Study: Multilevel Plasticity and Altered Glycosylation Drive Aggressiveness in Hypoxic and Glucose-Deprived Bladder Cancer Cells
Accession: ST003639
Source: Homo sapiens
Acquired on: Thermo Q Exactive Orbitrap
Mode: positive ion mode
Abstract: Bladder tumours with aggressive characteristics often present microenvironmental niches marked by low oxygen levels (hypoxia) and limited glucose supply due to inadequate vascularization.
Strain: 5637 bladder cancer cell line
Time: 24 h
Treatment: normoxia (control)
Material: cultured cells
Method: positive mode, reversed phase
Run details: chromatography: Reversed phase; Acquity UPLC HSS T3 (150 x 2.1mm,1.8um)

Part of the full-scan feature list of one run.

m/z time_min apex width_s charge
191.023 8.12 4.1e4 12 -
235.169 8.14 1.6e5 11 -
259.139 8.14 1.1e5 7 -
216.175 8.14 6.3e4 48 -
288.142 8.19 1.6e5 7 2
544.337 8.19 1.1e5 5 -
538.162 8.19 5.5e4 35 -
271.188 8.19 5.3e4 29 -
114.096 8.19 4.9e4 16 -
131.069 8.19 4.0e4 12 -
606.307 8.21 1.3e5 8 -
322.631 8.21 1.1e5 7 -
327.231 8.21 8.1e4 7 -
365.136 8.21 8.0e4 5 -
147.092 8.21 5.6e4 77 -
482.361 8.23 2.3e5 8 -
303.232 8.23 5.5e4 12 -
83.518 8.23 4.4e4 12 -
219.113 8.23 4.4e4 12 -
352.306 8.25 3.4e5 8 -
151.097 8.25 3.3e5 15 -
269.209 8.25 3.0e5 7 -
267.156 8.25 2.5e5 8 -
115.039 8.25 2.0e5 7 -
313.235 8.25 1.8e5 7 -
171.102 8.25 1.8e5 7 -
335.279 8.25 1.7e5 7 -
264.253 8.25 1.6e5 7 -
107.071 8.25 1.6e5 11 -
241.216 8.25 7.5e4 41 -
355.224 8.27 3.5e5 5 -
273.955 8.30 5.6e4 38 -
149.017 8.30 4.5e4 25 -
413.266 8.32 7.2e4 122 -
135.102 8.32 5.0e4 17 -
480.345 8.34 2.5e5 9 1
206.190 8.34 1.4e5 7 -
136.038 8.34 8.8e4 15 -
103.956 8.34 4.8e4 33 -
140.996 8.34 4.5e4 5 -
136.016 8.36 1.6e5 38 -
103.095 8.36 5.4e4 28 -
134.060 8.36 4.7e4 11 -
282.905 8.39 5.3e4 16 -
766.572 8.39 5.2e4 5 -
365.136 8.41 3.1e5 12 1
105.034 8.41 1.1e5 16 -
185.115 8.41 8.7e4 117 -
202.014 8.41 5.4e4 35 -
181.159 8.41 4.6e4 7 -
159.117 8.41 4.0e4 12 -
349.162 8.43 1.0e5 9 -
381.110 8.43 5.4e4 5 -
174.066 8.43 4.8e4 28 -
253.180 8.43 4.7e4 9 -
81.054 8.43 4.3e4 8 -
102.101 8.43 3.9e4 11 -
343.154 8.45 2.4e5 12 1
312.253 8.45 1.8e5 7 -
317.209 8.45 1.5e5 5 -
464.313 8.45 1.4e5 9 -
356.279 8.45 7.4e4 5 -
421.232 8.47 2.7e5 7 -
219.607 8.47 2.3e5 5 -
277.180 8.47 2.1e5 5 -
199.094 8.47 1.5e5 5 -
405.259 8.47 1.3e5 5 -
182.154 8.47 1.1e5 5 -
83.086 8.47 5.2e4 16 -
169.046 8.50 2.0e5 141 -
286.237 8.50 1.2e5 5 -
360.180 8.50 9.0e4 15 -
238.943 8.50 7.6e4 117 -
114.096 8.50 4.7e4 8 -
763.593 8.52 4.4e4 8 -
498.460 8.54 5.4e4 20 -
177.102 8.54 4.1e4 12 -
678.505 8.56 6.5e4 113 -
253.216 8.56 6.0e4 21 -
80.025 8.56 4.5e4 15 -
132.081 8.58 2.1e5 11 -
172.133 8.58 9.3e4 13 -
118.106 8.58 7.9e4 78 -
161.107 8.58 6.4e4 16 -
261.242 8.58 5.4e4 12 -
447.347 8.58 4.8e4 32 -
508.377 8.58 4.8e4 5 -
239.070 8.61 2.7e5 7 -
397.096 8.61 2.6e5 5 -
259.190 8.61 2.2e5 8 -
412.248 8.61 2.1e5 8 -
302.070 8.61 1.7e5 5 -
647.260 8.61 1.7e5 5 -
811.602 8.61 5.7e4 21 -
774.599 8.61 4.9e4 11 -
369.225 8.63 1.5e5 5 -
136.005 8.63 9.0e4 17 -
768.587 8.63 5.6e4 11 -
165.127 8.63 5.2e4 17 -
706.591 8.63 5.0e4 46 -
